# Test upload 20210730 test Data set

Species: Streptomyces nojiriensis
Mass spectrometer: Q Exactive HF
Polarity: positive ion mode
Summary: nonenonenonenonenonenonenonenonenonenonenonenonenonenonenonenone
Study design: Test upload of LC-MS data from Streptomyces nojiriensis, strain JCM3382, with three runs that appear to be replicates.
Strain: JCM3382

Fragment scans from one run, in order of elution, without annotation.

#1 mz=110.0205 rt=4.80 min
<mz_values>87.005 88.005 88.024 93.058 94.061 96.010 97.010 108.081</mz_values>
<intensity_values>100 6 5 67 9 34 13 55</intensity_values>

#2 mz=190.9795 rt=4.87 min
<mz_values>105.963 107.960 110.009 128.019 129.020 146.030 149.953 151.950 167.963 169.960</mz_values>
<intensity_values>100 50 6 52 6 11 29 16 21 11</intensity_values>

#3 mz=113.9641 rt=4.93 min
<mz_values>71.030 72.029 72.938 80.035 81.034 91.002 92.000 98.008 100.025</mz_values>
<intensity_values>100 14 4 60 8 13 8 4 5</intensity_values>

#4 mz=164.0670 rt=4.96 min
<mz_values>82.014 100.025 101.025 102.022 118.035 119.036 121.958 123.040 140.030 142.967</mz_values>
<intensity_values>13 100 13 12 39 5 5 7 6 11</intensity_values>

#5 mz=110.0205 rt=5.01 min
<mz_values>86.007 87.005 88.005 93.058 96.010 97.010 108.081</mz_values>
<intensity_values>6 100 6 23 37 11 18</intensity_values>

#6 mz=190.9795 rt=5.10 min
<mz_values>105.963 107.960 110.009 128.019 129.020 146.030 149.953 151.950 167.963 169.960</mz_values>
<intensity_values>100 51 6 53 6 11 32 16 20 12</intensity_values>

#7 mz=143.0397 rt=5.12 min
<mz_values>56.966 79.019 84.960 88.024 97.008 97.029 102.013 120.024 121.966 122.019</mz_values>
<intensity_values>5 40 9 70 14 10 5 100 31 36</intensity_values>

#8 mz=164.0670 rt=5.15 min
<mz_values>82.014 100.025 101.025 102.022 118.035 119.036 121.958 123.040 140.030 142.967</mz_values>
<intensity_values>14 100 15 14 38 6 6 7 6 13</intensity_values>

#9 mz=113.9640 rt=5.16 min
<mz_values>71.030 72.029 72.938 80.035 81.034 91.002 92.000 98.007 100.025</mz_values>
<intensity_values>100 13 5 64 9 15 9 6 6</intensity_values>

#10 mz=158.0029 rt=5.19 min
<mz_values>56.966 72.082 90.977 97.008 106.992 113.964 115.964 117.960 125.003 133.975</mz_values>
<intensity_values>31 65 20 25 40 25 56 29 100 19</intensity_values>

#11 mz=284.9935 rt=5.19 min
<mz_values>62.983 70.066 81.070 115.965 120.081 149.019 150.022 152.057 245.129 267.112</mz_values>
<intensity_values>5 7 4 5 7 100 4 14 12 19</intensity_values>

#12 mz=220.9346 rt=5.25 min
<mz_values>90.977 111.969 139.963 157.974 174.985 176.981 198.001 199.996 203.143 219.174</mz_values>
<intensity_values>64 13 17 16 100 26 44 41 10 75</intensity_values>

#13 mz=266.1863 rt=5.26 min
<mz_values>90.977 134.096 136.062 152.057 182.903 207.149 208.153 220.087 222.085 266.186</mz_values>
<intensity_values>19 10 50 17 24 100 13 12 15 69</intensity_values>

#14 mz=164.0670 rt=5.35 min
<mz_values>82.014 100.025 101.025 102.022 118.035 119.036 121.958 123.040 140.030 142.967</mz_values>
<intensity_values>13 100 13 13 36 6 7 7 7 12</intensity_values>

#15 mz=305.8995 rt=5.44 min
<mz_values>90.977 185.058 206.118 226.894 236.878 254.888 257.127 259.143 261.138 264.873</mz_values>
<intensity_values>44 38 79 28 22 24 35 100 52 29</intensity_values>

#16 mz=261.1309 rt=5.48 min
<mz_values>69.034 90.977 148.967 149.019 172.952 180.902 194.944 237.908 238.029 261.131</mz_values>
<intensity_values>6 71 6 6 5 4 4 6 5 100</intensity_values>

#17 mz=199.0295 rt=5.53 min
<mz_values>106.992 115.964 117.960 125.003 128.951 135.945 146.961 158.003 158.961 174.985</mz_values>
<intensity_values>44 60 31 93 100 39 61 56 28 41</intensity_values>

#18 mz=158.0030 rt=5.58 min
<mz_values>56.966 72.082 72.938 74.938 106.992 113.964 115.964 117.960 125.003 133.975</mz_values>
<intensity_values>28 50 20 22 36 44 100 47 78 30</intensity_values>

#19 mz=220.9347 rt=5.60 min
<mz_values>90.977 111.969 139.963 157.974 158.972 174.985 176.980 198.001 199.997 219.174</mz_values>
<intensity_values>60 27 32 33 18 100 30 48 43 71</intensity_values>

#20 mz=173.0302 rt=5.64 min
<mz_values>97.008 107.951 120.024 122.019 125.961 130.008 130.967 148.018 148.977 150.014</mz_values>
<intensity_values>29 19 15 25 21 31 54 40 100 59</intensity_values>

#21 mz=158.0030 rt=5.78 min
<mz_values>56.966 72.081 74.938 97.008 106.992 113.964 115.964 117.960 125.003 133.975</mz_values>
<intensity_values>30 73 22 27 43 29 86 41 100 25</intensity_values>

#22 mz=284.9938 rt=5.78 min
<mz_values>62.983 89.060 90.977 115.964 130.065 149.019 150.022 152.057 172.133 267.112</mz_values>
<intensity_values>10 10 6 6 8 100 5 15 4 12</intensity_values>

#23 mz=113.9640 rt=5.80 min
<mz_values>71.030 72.029 80.035 81.034 91.002 92.000 92.999 98.008 100.007 100.025</mz_values>
<intensity_values>100 14 61 8 22 11 6 4 4 5</intensity_values>

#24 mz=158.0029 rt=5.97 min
<mz_values>56.966 72.081 90.977 97.008 106.992 113.964 115.964 117.960 125.003 133.975</mz_values>
<intensity_values>32 65 22 28 45 22 74 37 100 21</intensity_values>

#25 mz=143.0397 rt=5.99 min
<mz_values>56.966 70.013 78.998 79.019 88.024 97.008 97.029 120.024 121.966 122.019</mz_values>
<intensity_values>8 5 5 57 100 10 14 73 23 32</intensity_values>

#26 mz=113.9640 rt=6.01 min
<mz_values>71.030 72.029 80.035 81.034 91.002 92.000 92.999 100.007 100.025</mz_values>
<intensity_values>100 13 64 11 19 12 5 4 6</intensity_values>

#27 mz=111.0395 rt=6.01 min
<mz_values>72.938 87.005 88.005 96.010 97.010 98.008</mz_values>
<intensity_values>5 100 6 39 10 5</intensity_values>

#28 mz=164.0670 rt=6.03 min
<mz_values>82.014 100.025 101.025 102.022 118.035 119.036 121.958 123.040 140.030 142.967</mz_values>
<intensity_values>11 100 12 12 38 5 7 7 7 14</intensity_values>

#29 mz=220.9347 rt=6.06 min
<mz_values>90.977 139.963 157.974 174.985 176.981 194.991 198.001 199.997 203.143 219.174</mz_values>
<intensity_values>58 12 10 100 30 9 46 42 7 70</intensity_values>

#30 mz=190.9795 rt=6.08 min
<mz_values>105.963 107.960 110.009 128.019 129.020 146.030 149.953 151.950 167.963 169.960</mz_values>
<intensity_values>100 54 6 59 7 13 31 15 21 11</intensity_values>

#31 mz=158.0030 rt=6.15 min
<mz_values>56.966 72.081 74.938 90.977 97.008 106.992 115.964 117.960 125.003 133.975</mz_values>
<intensity_values>27 70 19 23 24 42 60 30 100 19</intensity_values>

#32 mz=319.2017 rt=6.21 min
<mz_values>84.960 90.977 149.018 160.112 192.940 206.117 207.121 212.905 256.896 274.906</mz_values>
<intensity_values>10 11 67 11 10 100 14 12 12 12</intensity_values>

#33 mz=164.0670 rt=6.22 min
<mz_values>82.014 100.025 101.026 102.022 118.035 121.958 123.040 123.955 140.030 142.967</mz_values>
<intensity_values>13 100 13 14 36 7 7 6 7 11</intensity_values>

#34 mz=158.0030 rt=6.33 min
<mz_values>56.966 72.082 74.938 90.977 97.008 106.992 115.964 117.960 125.003 133.975</mz_values>
<intensity_values>28 79 14 25 23 41 51 28 100 17</intensity_values>

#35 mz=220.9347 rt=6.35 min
<mz_values>90.977 111.969 139.963 157.974 174.985 176.980 194.991 198.001 199.996 219.174</mz_values>
<intensity_values>50 11 10 15 100 28 8 41 42 68</intensity_values>

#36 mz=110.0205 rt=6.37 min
<mz_values>86.007 87.005 88.005 93.058 94.061 96.010 97.010 98.008 108.081</mz_values>
<intensity_values>6 100 8 72 9 36 16 4 54</intensity_values>

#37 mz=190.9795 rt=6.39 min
<mz_values>105.963 107.960 110.009 128.019 129.020 146.030 149.953 151.950 167.963 169.960</mz_values>
<intensity_values>100 49 5 58 6 12 27 15 21 11</intensity_values>

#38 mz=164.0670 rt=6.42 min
<mz_values>82.014 100.025 101.025 102.022 118.035 121.958 123.040 123.955 140.030 142.967</mz_values>
<intensity_values>13 100 14 14 41 8 7 6 7 10</intensity_values>

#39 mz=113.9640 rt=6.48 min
<mz_values>71.030 72.029 80.035 81.034 91.002 92.000 92.999 100.025</mz_values>
<intensity_values>100 14 60 8 20 13 5 5</intensity_values>

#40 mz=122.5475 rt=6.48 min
<mz_values>56.966 70.013 79.018 88.024 97.029</mz_values>
<intensity_values>36 6 72 100 10</intensity_values>

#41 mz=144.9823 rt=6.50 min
<mz_values>56.966 72.082 79.019 88.024 97.008 97.029 120.024 121.966 122.019 123.965</mz_values>
<intensity_values>9 8 53 100 16 16 76 50 82 19</intensity_values>

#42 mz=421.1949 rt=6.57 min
<mz_values>90.977 123.108 149.018 203.931 265.143 269.075 272.771 376.260 377.262 421.195</mz_values>
<intensity_values>14 6 52 6 9 9 6 33 6 100</intensity_values>

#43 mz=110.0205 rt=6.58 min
<mz_values>86.007 87.005 88.005 93.058 94.061 96.010 97.010 98.008 108.081</mz_values>
<intensity_values>5 79 9 100 13 27 12 4 74</intensity_values>

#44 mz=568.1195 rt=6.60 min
<mz_values>85.029 171.065 185.042 193.047 203.053 211.058 373.110 374.115 375.117</mz_values>
<intensity_values>5 6 6 10 21 14 100 13 4</intensity_values>

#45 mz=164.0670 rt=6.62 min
<mz_values>82.014 100.025 101.025 102.022 118.035 119.036 121.958 123.040 140.030 142.967</mz_values>
<intensity_values>12 100 14 13 47 7 8 7 8 11</intensity_values>

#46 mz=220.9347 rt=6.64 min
<mz_values>90.977 111.968 139.963 151.018 157.974 174.985 176.981 198.001 199.997 219.174</mz_values>
<intensity_values>54 7 7 7 10 100 34 44 41 62</intensity_values>

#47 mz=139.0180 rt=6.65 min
<mz_values>56.966 81.071 95.086 97.992 100.025 116.972 137.079</mz_values>
<intensity_values>100 16 12 10 8 7 5</intensity_values>

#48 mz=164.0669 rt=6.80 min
<mz_values>82.014 100.025 101.025 102.022 118.035 119.036 121.958 123.040 140.030 142.967</mz_values>
<intensity_values>11 100 13 12 46 7 9 7 9 11</intensity_values>

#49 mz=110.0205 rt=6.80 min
<mz_values>87.005 88.005 93.058 94.061 96.010 97.010 108.081</mz_values>
<intensity_values>62 7 100 11 22 15 75</intensity_values>

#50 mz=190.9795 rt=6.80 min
<mz_values>105.963 107.960 110.009 128.019 129.020 146.030 149.953 151.950 167.963 169.960</mz_values>
<intensity_values>100 52 6 60 7 13 29 15 21 11</intensity_values>

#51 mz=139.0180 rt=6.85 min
<mz_values>56.966 74.097 81.071 95.086 97.992 100.025 116.972</mz_values>
<intensity_values>100 4 15 14 9 8 8</intensity_values>

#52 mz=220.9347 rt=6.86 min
<mz_values>90.977 111.968 139.963 157.974 174.985 176.981 194.991 198.001 199.997 219.174</mz_values>
<intensity_values>51 9 8 8 100 30 9 47 46 63</intensity_values>

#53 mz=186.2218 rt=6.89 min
<mz_values>84.960 102.971 114.957 115.954 117.980 123.023 125.986 132.967 143.997 186.222</mz_values>
<intensity_values>100 21 15 10 11 14 12 9 21 64</intensity_values>

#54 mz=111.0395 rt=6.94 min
<mz_values>72.938 87.005 88.005 89.002 94.061 96.010 97.010 98.008 106.015 109.084</mz_values>
<intensity_values>5 100 11 6 10 40 22 11 5 10</intensity_values>

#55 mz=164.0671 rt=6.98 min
<mz_values>82.014 100.025 101.025 102.022 118.035 119.036 121.958 123.040 140.030 142.967</mz_values>
<intensity_values>11 100 12 14 44 6 9 9 7 9</intensity_values>

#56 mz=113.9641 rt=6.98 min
<mz_values>71.030 72.029 80.035 81.034 91.002 92.000 92.999 100.007 100.025</mz_values>
<intensity_values>100 13 60 8 22 14 7 5 6</intensity_values>

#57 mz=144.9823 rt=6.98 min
<mz_values>56.966 72.081 79.019 88.024 97.008 97.029 120.024 121.966 122.019 123.965</mz_values>
<intensity_values>10 7 56 100 16 14 64 43 71 15</intensity_values>

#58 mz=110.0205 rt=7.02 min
<mz_values>87.005 88.005 93.058 94.061 96.010 97.010 108.081</mz_values>
<intensity_values>66 9 100 11 26 16 77</intensity_values>

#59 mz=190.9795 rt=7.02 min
<mz_values>105.963 107.960 110.009 128.019 129.020 146.030 149.953 151.950 167.963 169.960</mz_values>
<intensity_values>100 52 8 66 7 13 31 16 20 10</intensity_values>

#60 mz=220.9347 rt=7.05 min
<mz_values>90.977 139.963 157.974 174.985 176.981 194.991 198.001 199.996 203.142 219.174</mz_values>
<intensity_values>54 7 10 100 32 9 50 45 8 62</intensity_values>

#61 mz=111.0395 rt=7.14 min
<mz_values>56.966 87.005 88.005 89.003 94.061 96.010 97.010 98.008 106.015 109.084</mz_values>
<intensity_values>4 100 18 5 11 34 29 12 5 10</intensity_values>

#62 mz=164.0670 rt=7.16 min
<mz_values>82.014 100.025 101.025 102.022 118.035 119.036 121.958 123.040 123.955 142.967</mz_values>
<intensity_values>11 100 13 12 45 6 7 8 6 10</intensity_values>

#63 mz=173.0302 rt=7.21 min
<mz_values>97.008 107.951 120.024 122.019 125.961 130.008 130.966 148.018 148.977 150.014</mz_values>
<intensity_values>29 19 16 30 19 33 51 41 100 73</intensity_values>

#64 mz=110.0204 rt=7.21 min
<mz_values>86.007 87.005 88.005 93.058 94.061 96.010 97.010 108.081</mz_values>
<intensity_values>4 70 9 100 11 23 14 79</intensity_values>

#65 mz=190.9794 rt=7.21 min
<mz_values>105.963 107.960 110.009 128.019 129.020 146.030 149.953 151.950 167.963 169.960</mz_values>
<intensity_values>100 53 7 69 7 15 30 16 21 11</intensity_values>

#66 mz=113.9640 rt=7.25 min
<mz_values>71.030 72.029 80.035 81.034 91.002 92.000 92.999 100.025</mz_values>
<intensity_values>100 13 46 7 21 13 6 5</intensity_values>

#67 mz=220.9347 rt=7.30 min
<mz_values>90.977 157.973 174.985 175.984 176.981 194.991 198.001 199.997 203.143 219.174</mz_values>
<intensity_values>50 7 100 6 27 9 44 42 6 55</intensity_values>

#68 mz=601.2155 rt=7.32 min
<mz_values>185.091 370.059 413.096 502.146 503.150 504.143 532.157 533.159 534.153 601.214</mz_values>
<intensity_values>10 5 6 100 25 24 61 15 19 7</intensity_values>

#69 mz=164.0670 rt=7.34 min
<mz_values>82.014 100.025 101.025 102.022 118.035 119.036 121.958 123.040 140.030 142.967</mz_values>
<intensity_values>12 100 14 12 36 6 8 8 8 9</intensity_values>

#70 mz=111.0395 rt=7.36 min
<mz_values>56.966 87.005 88.005 94.061 96.010 97.010 98.007 100.012 106.015 109.085</mz_values>
<intensity_values>4 100 18 10 40 27 13 7 5 12</intensity_values>

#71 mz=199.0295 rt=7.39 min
<mz_values>106.992 115.964 125.003 128.951 135.945 146.961 153.956 158.003 158.961 174.985</mz_values>
<intensity_values>42 25 97 100 39 57 24 56 31 25</intensity_values>

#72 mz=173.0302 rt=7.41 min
<mz_values>97.008 107.951 122.019 125.961 130.008 130.966 132.003 148.018 148.977 150.014</mz_values>
<intensity_values>28 20 31 18 31 51 17 39 100 73</intensity_values>

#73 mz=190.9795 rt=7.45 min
<mz_values>105.963 107.960 110.009 128.019 129.020 146.030 149.953 151.950 167.963 169.960</mz_values>
<intensity_values>100 50 7 62 7 14 25 15 19 10</intensity_values>

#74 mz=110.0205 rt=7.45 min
<mz_values>87.005 88.005 93.058 94.061 96.010 97.010 108.081</mz_values>
<intensity_values>58 8 100 10 20 11 67</intensity_values>

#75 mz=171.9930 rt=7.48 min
<mz_values>97.008 107.951 120.024 122.019 128.951 130.008 130.966 148.018 148.977 150.014</mz_values>
<intensity_values>40 17 23 23 20 54 54 70 100 74</intensity_values>

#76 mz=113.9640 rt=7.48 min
<mz_values>71.030 72.029 80.035 81.034 91.002 92.000 92.999 100.025</mz_values>
<intensity_values>100 15 55 8 22 15 6 6</intensity_values>

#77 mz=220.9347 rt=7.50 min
<mz_values>90.977 111.969 157.973 174.985 175.984 176.981 194.991 198.001 199.996 219.174</mz_values>
<intensity_values>51 6 9 100 6 33 6 47 49 55</intensity_values>

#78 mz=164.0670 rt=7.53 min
<mz_values>82.014 100.025 101.025 102.022 118.035 119.036 121.958 123.040 140.030 142.967</mz_values>
<intensity_values>12 100 13 13 39 6 8 8 9 10</intensity_values>

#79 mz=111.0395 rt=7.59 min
<mz_values>56.966 87.005 88.005 89.002 94.061 96.010 97.010 98.007 106.015 109.084</mz_values>
<intensity_values>6 100 19 6 11 35 29 9 5 10</intensity_values>

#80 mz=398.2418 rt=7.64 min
<mz_values>64.978 90.977 115.063 149.019 151.177 194.935 220.935 235.005 325.197 398.241</mz_values>
<intensity_values>5 11 5 7 5 5 5 6 4 100</intensity_values>

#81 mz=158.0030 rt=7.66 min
<mz_values>56.966 72.082 74.938 90.977 97.008 106.992 115.964 117.960 125.003 133.975</mz_values>
<intensity_values>24 79 15 19 26 38 52 28 100 16</intensity_values>

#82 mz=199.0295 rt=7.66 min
<mz_values>106.992 115.964 125.003 128.951 135.945 146.961 153.956 158.003 158.961 174.985</mz_values>
<intensity_values>41 25 96 100 38 59 22 55 32 22</intensity_values>

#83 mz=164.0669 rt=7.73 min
<mz_values>82.014 100.025 101.025 102.022 118.035 121.958 123.040 123.955 140.030 142.967</mz_values>
<intensity_values>13 100 13 12 40 8 8 6 8 9</intensity_values>

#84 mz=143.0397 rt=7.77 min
<mz_values>56.966 70.013 79.019 88.024 97.008 97.029 120.024 121.966 122.019</mz_values>
<intensity_values>7 5 55 100 12 14 72 26 38</intensity_values>

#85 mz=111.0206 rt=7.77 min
<mz_values>87.005 88.005 94.061 96.010 97.010 98.008 100.011 109.084</mz_values>
<intensity_values>100 14 11 38 26 8 5 11</intensity_values>

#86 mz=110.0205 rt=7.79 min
<mz_values>87.005 88.005 93.058 94.061 96.010 97.010 108.081</mz_values>
<intensity_values>65 7 100 13 24 17 75</intensity_values>

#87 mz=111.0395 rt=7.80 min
<mz_values>87.005 88.005 89.003 94.061 96.010 97.010 98.007 100.012 106.015 109.084</mz_values>
<intensity_values>100 16 5 11 40 28 8 6 4 9</intensity_values>

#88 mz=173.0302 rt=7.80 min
<mz_values>97.008 107.951 122.019 125.961 130.008 130.966 132.004 148.018 148.977 150.014</mz_values>
<intensity_values>29 20 32 19 34 56 16 41 100 81</intensity_values>

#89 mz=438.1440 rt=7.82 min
<mz_values>70.066 84.081 210.013 265.055 309.083 310.076 311.083 367.088 368.082 369.086</mz_values>
<intensity_values>18 28 33 47 27 98 18 33 100 22</intensity_values>

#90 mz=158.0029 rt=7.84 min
<mz_values>56.966 72.082 90.977 97.008 106.992 115.964 117.960 125.003 128.951 133.975</mz_values>
<intensity_values>26 99 23 27 41 58 28 100 16 19</intensity_values>

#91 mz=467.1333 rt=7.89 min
<mz_values>208.016 263.058 320.079 321.081 322.076 348.073 366.085 367.089 368.083 467.132</mz_values>
<intensity_values>27 38 100 23 29 15 70 13 18 23</intensity_values>

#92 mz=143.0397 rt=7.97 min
<mz_values>56.966 70.013 79.019 88.024 97.008 97.029 102.013 120.024 121.966 122.019</mz_values>
<intensity_values>9 6 60 100 12 15 5 72 25 39</intensity_values>

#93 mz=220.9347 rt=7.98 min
<mz_values>70.066 90.977 139.963 157.974 174.985 176.981 198.001 199.996 203.143 219.174</mz_values>
<intensity_values>39 45 7 9 100 29 41 47 10 66</intensity_values>

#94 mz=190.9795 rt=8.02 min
<mz_values>105.963 107.960 110.009 128.019 129.020 146.030 149.953 151.950 167.963 169.960</mz_values>
<intensity_values>100 53 9 72 8 13 29 16 19 10</intensity_values>

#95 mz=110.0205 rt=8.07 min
<mz_values>87.005 88.005 93.058 94.061 96.010 97.010 108.081</mz_values>
<intensity_values>52 8 100 11 22 12 76</intensity_values>

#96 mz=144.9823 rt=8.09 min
<mz_values>56.966 62.930 79.018 88.024 97.008 97.029 120.024 121.966 122.019 123.964</mz_values>
<intensity_values>9 5 60 100 13 15 51 37 70 14</intensity_values>

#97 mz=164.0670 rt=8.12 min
<mz_values>82.014 100.025 101.025 102.022 118.035 121.958 123.040 123.955 140.030 142.967</mz_values>
<intensity_values>12 100 13 12 36 9 7 6 7 10</intensity_values>

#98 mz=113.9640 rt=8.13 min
<mz_values>71.030 72.029 80.035 81.034 91.002 92.000 92.999 100.007 100.025</mz_values>
<intensity_values>100 13 53 8 26 17 8 4 5</intensity_values>

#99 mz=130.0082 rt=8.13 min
<mz_values>86.007 87.005 88.005 88.024 88.076 96.010 97.010 106.015 113.964 115.964</mz_values>
<intensity_values>5 96 90 22 8 20 100 9 28 27</intensity_values>

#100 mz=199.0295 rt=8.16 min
<mz_values>106.992 115.964 125.003 128.951 135.945 146.961 153.956 158.003 158.961 176.013</mz_values>
<intensity_values>45 28 96 100 36 58 22 52 29 23</intensity_values>

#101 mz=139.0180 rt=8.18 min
<mz_values>56.966 81.071 95.086 97.992 100.025 116.972</mz_values>
<intensity_values>100 15 12 9 4 7</intensity_values>

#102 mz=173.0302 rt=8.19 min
<mz_values>97.008 107.951 120.024 122.019 125.961 130.008 130.966 148.018 148.977 150.014</mz_values>
<intensity_values>25 17 14 30 20 27 44 40 100 80</intensity_values>

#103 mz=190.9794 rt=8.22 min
<mz_values>105.963 107.960 110.009 128.019 129.020 146.030 149.953 151.950 167.963 169.960</mz_values>
<intensity_values>100 53 8 70 8 13 29 15 20 10</intensity_values>

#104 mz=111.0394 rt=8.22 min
<mz_values>87.005 88.005 89.002 94.061 96.010 97.010 98.007 100.011 106.015 109.084</mz_values>
<intensity_values>100 11 5 10 38 24 12 4 5 8</intensity_values>

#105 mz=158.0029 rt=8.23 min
<mz_values>56.966 72.081 74.938 90.977 97.008 106.992 115.964 117.960 125.003 133.975</mz_values>
<intensity_values>25 85 16 25 25 45 67 33 100 23</intensity_values>

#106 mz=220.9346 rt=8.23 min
<mz_values>90.977 111.969 139.963 157.974 174.985 176.981 198.001 199.996 203.143 219.174</mz_values>
<intensity_values>42 7 6 7 100 30 45 48 6 62</intensity_values>

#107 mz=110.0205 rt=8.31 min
<mz_values>86.007 87.005 88.005 93.058 94.061 96.010 97.010 108.081</mz_values>
<intensity_values>4 70 8 100 12 26 14 72</intensity_values>

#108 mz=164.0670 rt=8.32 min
<mz_values>82.014 100.025 101.025 102.022 118.035 121.958 123.040 123.955 140.030 142.967</mz_values>
<intensity_values>12 100 14 12 37 9 8 6 8 11</intensity_values>

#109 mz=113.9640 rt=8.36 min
<mz_values>71.030 72.029 80.035 81.034 91.002 92.000 92.999 100.007 100.025</mz_values>
<intensity_values>100 14 54 7 30 18 7 4 5</intensity_values>

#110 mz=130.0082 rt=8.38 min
<mz_values>86.007 87.005 88.005 88.024 88.076 96.010 97.010 106.015 113.964 115.964</mz_values>
<intensity_values>6 95 95 20 8 20 100 10 31 26</intensity_values>

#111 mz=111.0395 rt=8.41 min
<mz_values>72.938 87.005 88.005 89.002 94.061 96.010 97.010 98.007 100.012 109.085</mz_values>
<intensity_values>5 100 17 8 14 40 31 14 8 11</intensity_values>

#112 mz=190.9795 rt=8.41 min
<mz_values>105.963 107.960 110.009 128.019 129.020 146.030 149.953 151.950 167.963 169.960</mz_values>
<intensity_values>100 52 10 76 9 14 30 16 21 11</intensity_values>

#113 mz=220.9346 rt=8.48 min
<mz_values>90.977 139.963 157.974 174.985 176.981 194.992 198.001 199.996 203.144 219.174</mz_values>
<intensity_values>47 7 10 100 39 9 50 60 7 67</intensity_values>

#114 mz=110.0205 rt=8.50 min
<mz_values>87.005 88.005 93.058 94.061 96.010 97.010 98.008 108.081</mz_values>
<intensity_values>53 8 100 12 23 17 4 75</intensity_values>

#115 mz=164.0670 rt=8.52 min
<mz_values>82.014 100.025 101.025 102.022 118.035 121.958 123.040 123.955 140.030 142.967</mz_values>
<intensity_values>14 100 13 13 38 9 8 6 9 11</intensity_values>

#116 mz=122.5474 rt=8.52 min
<mz_values>56.966 70.013 79.018 88.024 97.029</mz_values>
<intensity_values>34 6 71 100 11</intensity_values>

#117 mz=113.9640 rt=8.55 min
<mz_values>71.030 72.029 80.035 81.034 91.002 92.000 92.999 100.007 100.025</mz_values>
<intensity_values>100 13 56 8 28 17 7 5 6</intensity_values>

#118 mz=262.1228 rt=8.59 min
<mz_values>90.977 148.967 180.901 181.903 184.075 206.071 220.087 225.043 245.157 262.122</mz_values>
<intensity_values>100 9 6 5 8 5 14 9 12 66</intensity_values>
